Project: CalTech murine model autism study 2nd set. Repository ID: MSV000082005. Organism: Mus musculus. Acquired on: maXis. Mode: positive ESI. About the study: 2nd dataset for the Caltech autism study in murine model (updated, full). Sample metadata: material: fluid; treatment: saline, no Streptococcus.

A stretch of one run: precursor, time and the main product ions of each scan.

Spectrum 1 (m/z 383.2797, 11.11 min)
strong (>30%): 383.276
medium (5-30%): 87.044 125.101 133.104 156.066 184.896 216.922 243.051 297.264 301.077 320.780 333.822 336.327 338.350 339.369 340.820 341.176 355.041 365.332 381.095 381.220 381.298

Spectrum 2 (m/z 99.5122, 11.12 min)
strong (>30%): 74.937 88.005 97.010
medium (5-30%): 78.984 78.997

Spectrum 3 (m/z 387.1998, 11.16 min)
strong (>30%): 80.947 385.252 387.197
medium (5-30%): 107.970 125.137 169.015 184.177 184.892 197.041 200.861 216.925 220.108 273.103 295.798 297.897 325.177 326.788 326.817 329.027 338.946 341.191 342.779 342.951 363.825 381.816 385.129 385.293
weak (<5%): 339.341

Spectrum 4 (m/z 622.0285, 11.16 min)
strong (>30%): 619.364 622.031
medium (5-30%): 81.030 131.034 215.153 226.917 274.943 287.953 289.934 343.131 347.811 350.950 361.084 390.767 392.983 415.034 457.269 539.961 540.006 560.532 573.340 574.371 618.441 619.291 619.481 620.371
weak (<5%): 203.124 276.032

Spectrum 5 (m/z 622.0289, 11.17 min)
strong (>30%): 619.362 620.372 622.026
medium (5-30%): 118.086 125.981 157.105 166.057 185.948 188.902 189.125 203.103 245.937 246.919 249.988 261.159 264.935 287.947 452.729 456.980 457.985 458.978 477.975 538.009 541.012 573.346 578.452 616.629 618.406

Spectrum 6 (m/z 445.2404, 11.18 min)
strong (>30%): 445.243
medium (5-30%): 95.087 107.965 142.024 165.096 206.896 208.896 224.907 242.866 284.798 297.820 334.106 339.188 339.257 341.195 342.777 369.105 374.842 374.943 383.769 420.987 421.768 421.793 441.400 443.137 443.234 443.307 443.411

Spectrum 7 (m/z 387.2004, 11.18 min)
strong (>30%): 387.199
medium (5-30%): 85.995 187.073 207.133 216.917 219.118 244.860 292.127 328.396 340.772 351.286 385.246 385.282 385.349
weak (<5%): 80.947 299.044 299.921 300.769 320.787 328.814 330.816 363.816

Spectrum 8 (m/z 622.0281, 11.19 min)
strong (>30%): 619.366 622.027
medium (5-30%): 81.030 171.006 190.904 205.108 207.178 241.101 246.911 276.210 411.983 477.937 540.011 558.019 573.362 619.317 620.383
weak (<5%): 160.105 160.902 195.000 241.948 331.952 371.240 445.789 477.013 540.999 581.961 619.475

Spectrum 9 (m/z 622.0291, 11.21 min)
strong (>30%): 619.365 622.032
medium (5-30%): 87.041 113.143 190.906 226.948 291.940 301.845 350.024 353.949 386.976 391.763 414.955 415.945 447.296 475.978 477.995 496.746 540.013 540.956 541.009 573.372 578.501 579.016 609.383 618.397 618.911 620.374

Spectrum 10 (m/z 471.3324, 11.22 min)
strong (>30%): 471.331
medium (5-30%): 140.958 141.942 162.094 190.906 244.264 301.974 469.123 469.328 469.475
weak (<5%): 80.946 115.966 184.978 260.855 285.814 305.080 330.003 408.021 425.726 428.819 469.093

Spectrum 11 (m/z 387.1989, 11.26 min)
strong (>30%): 385.265 387.197
medium (5-30%): 80.946 115.969 117.958 133.099 156.944 168.063 181.109 198.859 220.854 264.931 270.276 283.151 284.804 322.781 339.346 341.184 365.016 368.028 379.282 385.319
weak (<5%): 179.983 300.801 342.763

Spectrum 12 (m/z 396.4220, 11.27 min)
strong (>30%): 396.421
medium (5-30%): 133.972 169.194 179.092 226.954 354.370 394.329
weak (<5%): 142.985 184.889 204.032 214.220 230.899 242.243 244.848 259.230 316.750 319.143 350.979 351.213 373.789 379.311 391.208

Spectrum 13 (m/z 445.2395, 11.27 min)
strong (>30%): 445.240
medium (5-30%): 80.946 133.037 137.962 140.066 149.132 182.088 207.111 218.985 289.175 334.940 339.181 341.189 342.774 345.108 358.187 380.753 397.220 399.230 410.080 442.305 443.218 443.274 443.332
weak (<5%): 217.183 362.029

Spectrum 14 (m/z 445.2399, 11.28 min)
strong (>30%): 445.241
medium (5-30%): 184.880 190.912 205.052 209.009 209.918 222.027 233.169 274.899 278.818 285.963 304.052 341.195 352.295 362.220 379.761 395.018 399.107 399.244 401.365 402.729 402.793 406.915 407.739 427.327 443.212 443.316
weak (<5%): 249.109

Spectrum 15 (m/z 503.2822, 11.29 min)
strong (>30%): 503.287
medium (5-30%): 80.947 95.083 110.061 140.062 168.060 196.874 203.068 216.114 220.937 247.236 263.855 275.051 284.810 318.898 339.300 350.875 374.999 388.142 389.871 400.248 400.726 416.240 432.341 441.994 455.746 501.312 501.535

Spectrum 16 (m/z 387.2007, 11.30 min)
strong (>30%): 385.256 387.202
medium (5-30%): 80.946 123.118 133.067 133.983 142.128 169.047 184.891 200.835 220.867 233.122 246.080 247.968 295.055 304.118 339.346 341.189 342.776 361.825 374.934 379.989 385.163
weak (<5%): 177.058

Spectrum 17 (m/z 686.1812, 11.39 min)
strong (>30%): 223.067 299.062 355.070 371.100
medium (5-30%): 159.978 175.133 181.125 183.044 205.108 225.042 227.037 230.790 267.007 285.006 297.079 356.069 357.066 358.062 359.017 372.099 373.094 374.076 430.104 431.083 623.426 683.450 684.465 686.187

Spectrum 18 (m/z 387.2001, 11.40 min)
strong (>30%): 385.260 387.195
medium (5-30%): 80.946 124.037 131.029 153.129 161.136 164.037 175.113 183.065 218.001 225.053 231.891 259.207 272.807 329.004 339.353 340.169 341.201 342.777 343.767 345.046 371.680 380.823 384.174 385.134 385.177

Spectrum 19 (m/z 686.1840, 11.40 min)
strong (>30%): 223.063 225.041 285.009 297.085 299.062 355.069 356.069 357.068 371.101 372.102 373.092 686.186
medium (5-30%): 224.065 226.034 227.016 227.038 268.274 268.999 287.010 300.066 301.061 374.076 374.103 375.089 429.094 682.501 683.437 684.488

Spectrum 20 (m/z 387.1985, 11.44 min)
strong (>30%): 385.250 385.297 387.202
medium (5-30%): 185.024 192.050 211.149 232.113 262.146 269.962 272.904 302.824 341.198 345.010 358.893 385.199
weak (<5%): 325.053 366.946

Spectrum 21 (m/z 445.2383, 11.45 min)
strong (>30%): 445.242
medium (5-30%): 80.948 97.055 140.062 149.097 163.002 225.034 240.920 242.742 243.083 284.805 295.198 334.805 341.187 353.227 355.011 388.041 397.018 399.220 400.235 442.292 442.948 443.340
weak (<5%): 82.944 242.839

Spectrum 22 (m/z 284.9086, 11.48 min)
strong (>30%): 261.898 279.908
medium (5-30%): 116.966 118.964 141.057 146.081 158.960 165.026 192.873 205.073 212.867 215.886 216.914 222.862 228.900 231.889 233.902 239.892 240.890 242.276 252.909 262.893 263.888 269.924 281.887 281.916 283.132 283.178

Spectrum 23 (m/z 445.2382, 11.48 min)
strong (>30%): 184.884 242.849 399.232 443.299 443.347
medium (5-30%): 80.946 90.975 162.905 167.064 184.854 185.890 208.948 218.921 219.033 254.958 301.807 344.763 351.969 392.842 401.286 402.715 408.820 438.061 442.307 443.044

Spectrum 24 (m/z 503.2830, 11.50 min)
strong (>30%): 503.284
medium (5-30%): 80.948 158.967 164.963 184.022 219.047 263.230 302.816 341.178 415.012 438.272 457.282 458.202 500.429 501.348 501.433
weak (<5%): 87.041 123.117 162.010 169.983 189.044 221.110 265.249 316.843 319.140 344.733 434.061 501.280

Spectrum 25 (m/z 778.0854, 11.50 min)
strong (>30%): 693.990
medium (5-30%): 87.046 117.091 157.121 184.070 206.138 224.167 229.140 231.086 233.175 235.161 242.289 256.153 258.162 262.208 287.186 293.219 299.886 310.316 337.239 429.950 561.975 628.755 694.995 736.035 770.136 774.541 778.093

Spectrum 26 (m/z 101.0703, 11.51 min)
strong (>30%): 101.069
medium (5-30%): 83.083 98.008
weak (<5%): 79.996

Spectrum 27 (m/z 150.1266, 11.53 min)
strong (>30%): 150.127
medium (5-30%): 82.948 104.051 117.959 133.919

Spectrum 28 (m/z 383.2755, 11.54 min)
strong (>30%): 383.278
medium (5-30%): 87.044 136.125 142.061 184.887 216.916 256.130 282.275 291.831 338.348 342.767 367.098 381.262
weak (<5%): 253.103 322.317 339.065 339.224 339.803 355.036

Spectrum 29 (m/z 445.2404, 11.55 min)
strong (>30%): 445.244
medium (5-30%): 107.964 135.014 140.933 336.801 342.775 352.685 385.241 389.783 396.828 399.230 443.336
weak (<5%): 116.954 156.991 162.908 238.832 309.208 341.193 357.173 402.896 402.962 443.049 443.110

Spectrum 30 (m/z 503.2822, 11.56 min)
strong (>30%): 503.285
medium (5-30%): 83.084 173.014 185.886 190.900 225.061 226.962 237.222 281.120 299.103 333.247 339.189 340.241 344.901 358.267 397.220 457.280 491.136 501.317
weak (<5%): 198.091 252.884 290.963 302.810 323.907 376.079 406.739 418.889 459.354

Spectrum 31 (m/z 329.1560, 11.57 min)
strong (>30%): 263.891 329.160
medium (5-30%): 80.948 90.973 118.965 125.093 149.060 162.883 162.908 184.887 206.005 211.884 213.149 219.872 221.925 230.895 240.871 245.843 245.874 258.883 262.941 265.880 265.949 267.169 269.047 281.898 283.156 290.830

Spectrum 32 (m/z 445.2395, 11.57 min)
strong (>30%): 445.238
medium (5-30%): 82.029 90.973 149.027 242.848 357.079 381.748 399.226 400.252 443.057 443.309 443.348
weak (<5%): 91.056 107.969 200.839 276.938 295.182 295.813 312.975 319.075 334.975 400.738 402.735 418.701 440.473 442.325 443.213

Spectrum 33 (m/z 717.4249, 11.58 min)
strong (>30%): 497.277 498.285 717.428
medium (5-30%): 87.044 107.965 119.084 137.096 148.864 164.901 175.133 184.077 221.139 228.142 329.269 344.765 419.222 443.835 452.920 496.056 507.008 548.810 574.872 575.486 576.500 577.178 631.167 699.431 706.450

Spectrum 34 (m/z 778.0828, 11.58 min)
strong (>30%): 87.042 693.991 694.977 736.039 778.089
medium (5-30%): 157.117 179.977 184.074 205.152 206.137 229.150 235.151 293.211 299.971 313.269 317.928 357.952 385.256 425.349 430.053 449.959 505.272 541.939 541.983 561.979 562.982 580.003 597.448

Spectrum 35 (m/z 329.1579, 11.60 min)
strong (>30%): 263.895 329.155
medium (5-30%): 80.949 83.089 90.974 158.966 189.127 193.873 196.105 202.865 212.882 217.880 225.103 240.103 247.906 262.840 262.897 263.796 263.859 266.959 267.173 284.161 284.809 286.893 290.880 290.961 322.984 327.147

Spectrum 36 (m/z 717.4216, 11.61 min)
strong (>30%): 497.284 498.277 717.425
medium (5-30%): 87.040 93.071 108.088 136.086 149.114 151.111 175.132 193.159 203.144 215.820 224.838 229.147 243.107 258.170 322.701 325.273 436.874 441.210 497.237 498.077 553.739 615.968 674.860 698.438 713.979

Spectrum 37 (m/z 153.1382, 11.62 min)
strong (>30%): 153.139
weak (<5%): 96.076

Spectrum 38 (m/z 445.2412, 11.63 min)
strong (>30%): 445.239
medium (5-30%): 80.949 123.120 162.908 184.884 184.980 216.928 230.939 251.144 278.818 280.792 354.234 357.812 359.029 359.226 384.741 393.246 400.243 401.242 401.732 423.726 443.280 443.341
weak (<5%): 396.859 399.241

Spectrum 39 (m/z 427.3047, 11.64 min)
strong (>30%): 427.305
medium (5-30%): 80.949 90.976 117.954 147.072 218.840 258.857 324.323 361.818 361.951 381.752 381.959 384.934 425.033 425.271 425.300
weak (<5%): 142.900 156.989 179.106 184.893 195.091 246.890 284.812 289.258 343.756 371.157 395.996 403.838

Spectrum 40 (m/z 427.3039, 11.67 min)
strong (>30%): 427.301
medium (5-30%): 80.946 90.978 108.043 117.978 163.111 183.210 184.887 209.910 258.893 285.305 321.871 333.822 424.314 424.996 425.208 425.421
weak (<5%): 235.948 263.193 357.193 369.767 370.171 372.099 378.832 381.264 386.903

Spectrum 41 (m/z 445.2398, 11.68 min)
strong (>30%): 445.241
medium (5-30%): 80.951 162.909 223.140 247.170 260.948 279.109 306.880 317.129 318.886 353.210 358.189 396.701 399.234 400.727 412.754 443.148 443.185 443.244 443.292 443.342 443.484
weak (<5%): 213.111 250.068 394.987 397.781 399.446

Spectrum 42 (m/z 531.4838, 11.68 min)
strong (>30%): 531.487
medium (5-30%): 143.001 196.871 208.873 400.259 435.725 490.423
weak (<5%): 80.947 107.970 149.059 167.012 169.150 190.897 198.127 266.196 281.107 324.801 357.988 365.187 367.991 395.927 435.204 438.976 446.130 505.825 528.739 529.342 529.431

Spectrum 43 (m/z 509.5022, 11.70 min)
strong (>30%): 282.282 509.505
medium (5-30%): 80.944 89.060 179.980 201.035 219.013 226.211 253.269 254.250 270.812 271.271 272.295 276.994 281.280 283.281 291.218 299.300 311.322 314.218 334.080 347.793 351.167 485.815 492.065 506.338 507.039 507.205

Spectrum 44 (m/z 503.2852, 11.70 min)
strong (>30%): 503.286
medium (5-30%): 174.987 233.146 265.256 288.000 327.813 416.934 430.750
weak (<5%): 117.989 184.876 189.002 191.020 208.912 211.099 223.096 258.038 265.155 332.858 339.161 354.251 411.284 420.801 444.049 451.324 458.271 485.444 490.955 501.396

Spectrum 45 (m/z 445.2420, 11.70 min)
strong (>30%): 445.241
medium (5-30%): 162.910 231.006 267.212 268.941 399.240 422.117 443.338
weak (<5%): 87.038 101.068 151.076 174.027 188.106 239.084 247.032 265.213 279.119 284.777 300.810 305.122 340.996 378.119 387.958 396.738 399.848 401.159 402.698 406.859

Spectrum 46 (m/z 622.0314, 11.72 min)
strong (>30%): 619.367 622.030
medium (5-30%): 88.049 185.951 190.899 201.811 204.153 209.975 254.922 258.173 283.290 289.949 310.935 338.335 393.962 451.658 476.912 476.944 477.984 478.043 478.987 504.679 515.313 540.008 573.356 620.365
weak (<5%): 241.094 619.032

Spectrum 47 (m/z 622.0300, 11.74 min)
strong (>30%): 619.368 622.030
medium (5-30%): 81.033 87.042 99.076 145.092 165.922 167.024 182.966 186.974 230.929 238.158 245.932 270.006 333.912 355.356 372.924 402.882 416.945 457.997 520.014 539.960 540.002 564.980 573.344 618.397 620.329 620.370

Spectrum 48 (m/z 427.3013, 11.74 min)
strong (>30%): 80.948 90.973 114.094 117.978 133.974 147.953 184.887 191.894 226.954 234.914 241.109 278.016 284.818 285.820 330.113 337.792 342.115 342.755 361.892 385.862 425.215 425.285 425.309 425.453 425.481
medium (5-30%): 209.907 352.842 409.174

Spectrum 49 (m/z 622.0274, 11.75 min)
strong (>30%): 619.371 620.374 622.029
medium (5-30%): 133.979 140.958 160.963 184.069 200.122 216.916 229.150 231.095 236.017 248.979 285.957 287.945 304.804 306.826 331.895 363.160 393.969 396.096 404.893 479.396 511.989 540.008 541.021 557.999 573.370

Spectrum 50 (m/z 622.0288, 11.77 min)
strong (>30%): 619.368 622.027
medium (5-30%): 117.088 144.012 175.131 184.887 190.905 200.122 204.159 206.958 208.907 208.968 216.027 228.974 243.943 257.925 258.943 310.313 540.009 559.486 573.345 577.350 595.392 618.374 619.115 619.284 619.429 620.363

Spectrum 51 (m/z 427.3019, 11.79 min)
strong (>30%): 427.303
medium (5-30%): 83.087 103.097 162.908 190.897 198.860 207.208 242.847 251.915 276.901 287.120 290.895 302.819 311.839 328.869 356.005 367.180 383.827 385.246 387.183 417.792 425.286 425.451
weak (<5%): 115.964 206.193 337.966
